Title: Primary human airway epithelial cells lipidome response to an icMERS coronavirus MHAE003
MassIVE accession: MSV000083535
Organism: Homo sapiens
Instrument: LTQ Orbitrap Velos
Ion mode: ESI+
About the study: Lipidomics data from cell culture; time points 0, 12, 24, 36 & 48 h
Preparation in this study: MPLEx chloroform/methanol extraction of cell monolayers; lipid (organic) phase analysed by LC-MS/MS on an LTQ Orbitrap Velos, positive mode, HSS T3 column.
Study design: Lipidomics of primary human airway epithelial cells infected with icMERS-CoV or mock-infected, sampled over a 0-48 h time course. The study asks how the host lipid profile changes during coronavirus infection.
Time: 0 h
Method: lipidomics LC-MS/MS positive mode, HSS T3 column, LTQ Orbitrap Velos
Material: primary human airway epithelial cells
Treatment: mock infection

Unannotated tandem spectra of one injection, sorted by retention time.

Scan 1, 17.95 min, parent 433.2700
ions = {424.908: 17, 416.459: 8, 415.449: 54, 397.367: 6, 377.310: 7, 363.372: 6, 335.218: 5, 322.986: 15, 321.026: 25, 307.214: 5, 279.272: 6, 265.295: 100, 247.287: 10, 169.928: 6, 169.042: 69, 113.023: 6}

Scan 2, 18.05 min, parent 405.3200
ions = {390.382: 31, 388.323: 17, 387.337: 94, 377.413: 4, 375.426: 10, 369.359: 8, 363.399: 7, 360.433: 6, 359.402: 6, 349.267: 6, 347.401: 10, 345.364: 9, 333.369: 32, 332.342: 5, 331.341: 26, 317.356: 5, 304.336: 7, 303.239: 15, 293.323: 4, 291.306: 9, 279.187: 20, 277.255: 7, 276.278: 4, 261.183: 4, 252.136: 5, 251.228: 100, 163.186: 5, 149.169: 4}

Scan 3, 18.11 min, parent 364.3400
ions = {346.390: 100, 336.714: 9, 318.368: 8, 307.374: 6, 301.298: 4, 248.286: 6, 151.195: 7}

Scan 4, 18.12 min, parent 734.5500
ions = {680.168: 4, 615.441: 5, 423.480: 5, 185.077: 5, 184.073: 99, 177.111: 22, 154.060: 4, 135.091: 8, 134.089: 19, 133.086: 100, 131.070: 8, 117.091: 15, 90.063: 20}

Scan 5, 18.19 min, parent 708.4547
ions = {697.193: 16, 696.289: 10, 691.758: 65, 690.799: 71, 689.937: 13, 681.376: 9, 676.572: 15, 673.637: 27, 672.428: 12, 663.650: 100, 662.942: 14, 650.803: 18, 650.109: 9, 648.801: 27, 647.653: 8, 645.629: 11, 634.716: 11, 632.686: 11, 628.621: 13, 620.802: 8, 595.584: 14, 579.643: 35, 578.695: 7, 562.352: 7, 561.532: 11, 523.870: 10, 447.662: 8, 441.425: 9}

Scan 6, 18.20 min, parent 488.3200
ions = {479.847: 5, 471.401: 64, 470.405: 49, 456.553: 9, 453.478: 5, 452.686: 7, 445.440: 23, 443.399: 100, 442.512: 41, 441.484: 7, 432.321: 9, 430.367: 6, 429.400: 6, 428.463: 5, 425.469: 23, 407.484: 10, 376.425: 5, 349.408: 4, 317.332: 15, 316.300: 14, 254.065: 8}

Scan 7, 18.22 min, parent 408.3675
ions = {402.230: 11, 401.096: 6, 392.461: 59, 366.342: 8, 363.287: 100, 346.380: 11, 334.416: 9, 304.350: 7, 297.357: 10, 279.351: 13, 264.749: 13, 219.216: 75, 211.953: 8, 170.215: 13, 163.097: 7, 149.079: 10}

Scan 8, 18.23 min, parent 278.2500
ions = {261.230: 14, 243.307: 6, 242.298: 4, 237.302: 4, 221.279: 5, 193.223: 7, 166.155: 32, 162.169: 11, 152.840: 9, 152.130: 20, 141.138: 100, 124.115: 7}

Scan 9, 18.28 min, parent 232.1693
ions = {229.776: 7, 215.962: 6, 215.266: 100, 204.156: 5, 197.219: 31, 190.201: 31, 188.007: 20, 172.108: 19, 150.101: 9, 102.911: 8, 75.903: 6, 67.080: 5}

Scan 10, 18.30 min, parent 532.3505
ions = {524.548: 5, 523.735: 15, 515.584: 100, 514.519: 60, 500.602: 16, 497.526: 13, 496.276: 11, 491.390: 5, 488.589: 6, 487.583: 51, 485.790: 5, 473.524: 10, 472.523: 7, 471.475: 7, 469.443: 25, 451.422: 10, 441.112: 7, 411.507: 11, 403.492: 6, 398.764: 5, 392.274: 5, 390.393: 12, 376.264: 6, 366.124: 5, 349.361: 4, 271.291: 6, 157.165: 5, 149.176: 6}

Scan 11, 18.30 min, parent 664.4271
ions = {608.393: 29, 552.331: 89, 551.327: 22, 496.269: 100, 495.266: 39, 440.207: 9, 439.206: 6, 184.073: 8, 133.086: 5}

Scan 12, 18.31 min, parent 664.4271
ions = {647.716: 8, 646.701: 8, 609.357: 4, 608.577: 100, 607.616: 14, 552.508: 14, 551.462: 6}

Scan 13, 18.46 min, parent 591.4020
ions = {574.602: 25, 573.683: 12, 533.510: 100, 532.777: 8}

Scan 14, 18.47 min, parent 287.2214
ions = {270.282: 13, 269.299: 100, 260.167: 6, 255.252: 9, 245.306: 37, 243.306: 9, 241.289: 17, 231.283: 47, 229.287: 15, 227.174: 10, 217.212: 19, 213.256: 10, 203.197: 30, 201.209: 16, 199.236: 7, 190.115: 4, 185.218: 4, 177.173: 19, 175.185: 11, 171.116: 4, 163.111: 20, 147.160: 5, 135.141: 14}

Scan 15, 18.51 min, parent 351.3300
ions = {334.314: 53, 318.379: 7, 316.355: 37, 295.343: 20, 291.353: 20, 281.321: 7, 263.325: 8, 195.200: 11, 151.933: 15, 149.135: 34, 137.159: 21, 135.172: 10, 123.160: 42, 121.163: 9, 109.123: 100}

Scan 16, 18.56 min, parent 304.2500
ions = {295.356: 33, 287.265: 79, 286.340: 100, 276.325: 18, 269.320: 37, 248.299: 54, 246.269: 46, 245.028: 14, 237.269: 17, 220.240: 24, 214.250: 8, 212.213: 21, 206.211: 22, 200.233: 5, 191.146: 22, 188.161: 14, 178.190: 6, 165.183: 9, 162.965: 7, 150.174: 15, 149.164: 8, 135.895: 7, 127.095: 17, 123.141: 7, 119.115: 13}

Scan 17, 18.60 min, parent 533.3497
ions = {528.148: 8, 525.937: 51, 522.727: 29, 517.497: 68, 516.611: 100, 515.621: 24, 503.442: 10, 499.550: 25, 497.663: 14, 489.504: 71, 486.793: 8, 478.217: 29, 476.480: 16, 475.387: 39, 474.191: 31, 472.545: 8, 471.546: 45, 443.249: 9, 427.842: 11, 419.422: 8, 415.465: 8, 407.987: 11, 404.486: 9, 379.451: 8, 368.386: 8, 365.445: 12, 322.852: 10, 217.187: 10}

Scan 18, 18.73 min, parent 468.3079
ions = {459.784: 7, 451.499: 100, 450.534: 41, 449.475: 6, 423.412: 40, 405.491: 20, 365.370: 4, 325.317: 10, 283.320: 23}

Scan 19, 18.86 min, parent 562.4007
ions = {554.159: 23, 553.435: 74, 545.658: 83, 544.601: 100, 543.705: 10, 526.634: 8, 517.560: 8, 504.565: 6, 499.467: 8, 496.675: 5, 495.732: 13, 475.553: 4, 454.650: 6, 432.824: 7, 418.211: 7, 391.708: 6, 313.001: 6, 281.307: 14}

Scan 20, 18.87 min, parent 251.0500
ions = {234.218: 14, 233.272: 100, 223.269: 6, 215.158: 8, 191.184: 6, 167.170: 6, 135.084: 4, 123.132: 10}

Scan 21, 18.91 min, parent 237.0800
ions = {219.268: 40, 195.081: 100, 177.042: 4, 154.148: 4}

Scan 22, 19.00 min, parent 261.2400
ions = {243.248: 39, 233.055: 5, 205.211: 24, 203.221: 19, 201.113: 6, 191.182: 17, 177.143: 16, 163.147: 7, 151.103: 6, 149.125: 17, 135.038: 5, 107.103: 100, 89.086: 19}

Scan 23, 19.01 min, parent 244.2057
ions = {227.231: 64, 226.213: 100, 209.896: 5, 209.214: 19, 186.110: 6, 184.195: 22, 182.153: 6, 181.178: 5, 166.910: 5}

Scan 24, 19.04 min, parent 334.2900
ions = {316.386: 33, 278.334: 7, 211.222: 9, 131.119: 100, 113.132: 37, 97.130: 5, 95.063: 6, 85.112: 11, 83.081: 10}

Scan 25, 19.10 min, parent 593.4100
ions = {584.693: 32, 581.918: 12, 576.595: 13, 575.633: 28, 561.644: 10, 548.597: 8, 547.512: 4, 537.391: 9, 535.464: 100, 534.538: 20, 533.420: 8, 491.482: 4, 481.480: 5, 480.495: 5, 449.441: 6, 445.501: 4, 256.299: 4, 255.236: 6}

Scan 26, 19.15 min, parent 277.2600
ions = {260.254: 5, 259.311: 100, 249.302: 5, 235.163: 14, 231.253: 10, 217.267: 11, 149.116: 12}

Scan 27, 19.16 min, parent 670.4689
ions = {661.948: 13, 659.387: 8, 653.463: 100, 652.603: 47, 639.682: 8, 638.506: 16, 635.145: 21, 629.475: 8, 625.649: 27, 624.565: 8, 622.403: 23, 614.408: 13, 613.669: 8, 612.632: 22, 611.528: 46, 610.610: 9, 608.644: 10, 607.474: 19, 596.552: 13, 594.670: 9, 593.894: 8, 589.585: 12, 571.715: 10, 561.621: 10, 558.513: 9, 196.927: 12, 196.139: 89, 195.052: 69}

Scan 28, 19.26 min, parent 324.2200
ions = {307.359: 64, 306.347: 100, 294.272: 4, 288.353: 25, 282.349: 9, 279.191: 30, 253.125: 6, 224.115: 5, 211.269: 4, 178.200: 4, 138.085: 5}

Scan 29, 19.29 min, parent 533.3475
ions = {525.150: 58, 522.697: 11, 516.671: 87, 515.514: 58, 503.310: 14, 498.420: 11, 497.769: 16, 477.203: 48, 476.496: 29, 475.342: 100, 469.710: 25, 463.520: 14, 460.670: 12, 446.145: 31, 433.667: 11, 421.295: 33, 408.210: 12, 385.687: 11, 348.728: 12, 337.892: 9, 331.311: 14, 307.223: 12, 305.729: 17, 299.360: 42, 264.113: 17, 255.244: 44, 211.231: 26, 100.009: 9}

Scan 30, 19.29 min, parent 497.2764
ions = {497.279: 100, 441.216: 15, 185.077: 2, 184.073: 11}

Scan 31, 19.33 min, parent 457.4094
ions = {440.419: 19, 439.411: 32, 425.516: 4, 412.450: 16, 411.447: 4, 401.416: 13, 399.450: 100, 397.312: 9, 394.471: 5}

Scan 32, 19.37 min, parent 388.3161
ions = {371.383: 100, 370.449: 48, 360.358: 5, 353.311: 20, 352.338: 13, 347.047: 5, 343.143: 23, 332.282: 29, 331.405: 5, 330.410: 5, 328.361: 8, 326.388: 4, 325.245: 22, 307.285: 7}

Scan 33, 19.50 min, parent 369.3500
ions = {354.434: 11, 351.388: 100, 334.369: 8, 333.408: 19, 328.256: 10, 327.256: 38, 324.357: 9, 313.249: 15, 311.299: 10, 309.363: 43, 295.342: 8, 281.244: 7, 279.339: 5, 255.280: 4, 247.206: 12, 243.246: 7, 239.282: 6, 229.272: 12, 213.256: 10, 203.258: 8, 197.237: 7, 183.143: 11, 179.232: 5, 149.092: 5}

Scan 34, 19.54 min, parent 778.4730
ions = {761.684: 8, 760.647: 14, 729.526: 100, 728.271: 7, 687.511: 10, 615.432: 4, 499.424: 7, 457.449: 6, 385.075: 19, 343.402: 4, 271.187: 71, 229.147: 15, 157.009: 62}

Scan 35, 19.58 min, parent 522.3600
ions = {505.339: 8, 504.499: 100, 477.398: 65, 476.393: 16, 422.406: 4, 184.132: 84}

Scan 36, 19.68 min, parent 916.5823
ions = {899.812: 23, 899.023: 29, 884.993: 6, 881.869: 6, 853.495: 6, 847.798: 57, 829.871: 9, 774.690: 14, 758.713: 27, 757.648: 13, 739.706: 48, 723.620: 100, 711.753: 7, 705.716: 15, 695.665: 10, 651.564: 6, 635.583: 15, 617.616: 10, 547.552: 6, 475.463: 8, 459.425: 10, 347.398: 7, 331.348: 11, 283.310: 21, 259.285: 7, 243.178: 8, 215.119: 18, 199.169: 25}

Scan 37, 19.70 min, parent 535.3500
ions = {527.585: 12, 526.931: 50, 519.268: 7, 518.488: 25, 517.601: 87, 516.615: 9, 507.593: 7, 503.657: 17, 502.600: 6, 500.549: 11, 499.536: 24, 492.802: 7, 490.474: 26, 479.509: 37, 478.388: 5, 476.548: 44, 475.478: 100, 473.786: 7, 472.493: 8, 461.479: 7, 423.434: 7, 419.469: 8, 418.048: 12, 373.453: 5, 329.332: 5, 326.401: 6, 269.267: 6, 195.098: 8}

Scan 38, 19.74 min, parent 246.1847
ions = {238.955: 12, 237.198: 23, 216.922: 32, 214.273: 16, 212.222: 22, 194.013: 35, 193.157: 18, 188.803: 76, 185.989: 44, 185.074: 51, 176.074: 100, 175.205: 33, 156.157: 28, 150.137: 62, 139.181: 18}

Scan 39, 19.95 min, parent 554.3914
ions = {537.607: 49, 536.617: 16, 511.524: 6, 509.563: 15, 498.401: 5, 497.322: 4, 496.513: 100, 495.533: 4, 491.491: 11, 481.472: 12, 314.262: 8, 284.041: 5}

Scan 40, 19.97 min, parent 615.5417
ions = {503.586: 100, 476.566: 33, 460.557: 7}

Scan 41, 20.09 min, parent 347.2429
ions = {329.335: 20, 291.238: 100, 235.165: 19}

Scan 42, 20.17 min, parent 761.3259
ions = {753.263: 26, 752.503: 100, 744.771: 12, 744.005: 41, 729.830: 5, 699.605: 5, 648.701: 8, 227.261: 5, 185.097: 6, 184.158: 56}

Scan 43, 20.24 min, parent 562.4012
ions = {551.706: 19, 550.861: 87, 546.404: 10, 545.535: 71, 544.608: 100, 543.678: 22, 530.576: 26, 527.503: 12, 517.484: 37, 504.557: 17, 503.479: 15, 502.546: 20, 499.467: 54, 489.888: 10, 483.484: 10, 478.443: 9, 476.569: 15, 475.468: 33, 460.472: 10, 454.872: 8, 439.671: 8, 426.469: 12, 419.313: 16, 418.181: 12, 415.418: 8, 352.124: 11, 231.230: 11, 184.142: 8}

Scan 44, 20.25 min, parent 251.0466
ions = {209.203: 27, 202.936: 6, 194.222: 35, 193.170: 62, 191.225: 24, 182.113: 6, 181.218: 19, 178.228: 4, 163.014: 20, 154.185: 100, 152.157: 8, 149.186: 20, 135.160: 6, 124.065: 28, 123.153: 18, 100.131: 4, 99.084: 9, 95.132: 11, 83.054: 4}

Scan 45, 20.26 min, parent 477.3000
ions = {459.518: 5, 421.399: 100, 420.406: 38, 365.403: 10, 364.348: 8}

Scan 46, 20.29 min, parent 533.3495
ions = {525.597: 4, 477.362: 5, 416.473: 5, 393.131: 6, 392.430: 100}

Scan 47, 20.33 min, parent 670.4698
ions = {661.770: 5, 659.658: 4, 653.604: 34, 652.496: 21, 636.651: 8, 635.603: 5, 629.395: 6, 625.700: 31, 624.286: 7, 621.677: 9, 615.289: 5, 612.664: 6, 611.465: 15, 610.600: 7, 607.646: 12, 596.690: 5, 593.527: 4, 580.595: 5, 559.253: 4, 558.547: 7, 508.564: 5, 485.802: 5, 256.308: 8, 255.284: 25, 196.237: 100, 195.111: 83}

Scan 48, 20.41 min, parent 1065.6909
ions = {1049.825: 16, 1049.105: 100, 1047.788: 73, 1035.278: 19, 1008.741: 22, 1007.891: 24, 1006.000: 74, 1004.876: 30, 1002.884: 17, 988.885: 43, 983.983: 21, 978.654: 17, 967.901: 25, 950.936: 25, 943.697: 17, 942.913: 28, 934.042: 21, 906.910: 24, 897.043: 16, 862.259: 41, 801.708: 18, 746.664: 17, 706.629: 17, 689.651: 16, 632.668: 22, 607.253: 17, 591.585: 24, 557.352: 19}

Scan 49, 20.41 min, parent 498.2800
ions = {481.580: 6, 480.502: 60, 479.537: 41, 453.474: 7, 443.369: 5, 442.360: 70, 441.376: 100, 437.420: 10, 435.532: 10, 186.142: 5, 185.168: 6, 184.081: 10}

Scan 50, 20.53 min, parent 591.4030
ions = {483.650: 31, 454.041: 28, 401.417: 31, 398.253: 77, 394.327: 48, 309.275: 42, 203.804: 31, 155.025: 30, 149.952: 28, 138.127: 95, 133.086: 100, 118.885: 28, 106.913: 33, 103.038: 33, 94.960: 26}

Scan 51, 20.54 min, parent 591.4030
ions = {582.879: 5, 580.351: 11, 574.567: 21, 573.590: 13, 533.468: 100, 530.577: 5, 479.576: 7}
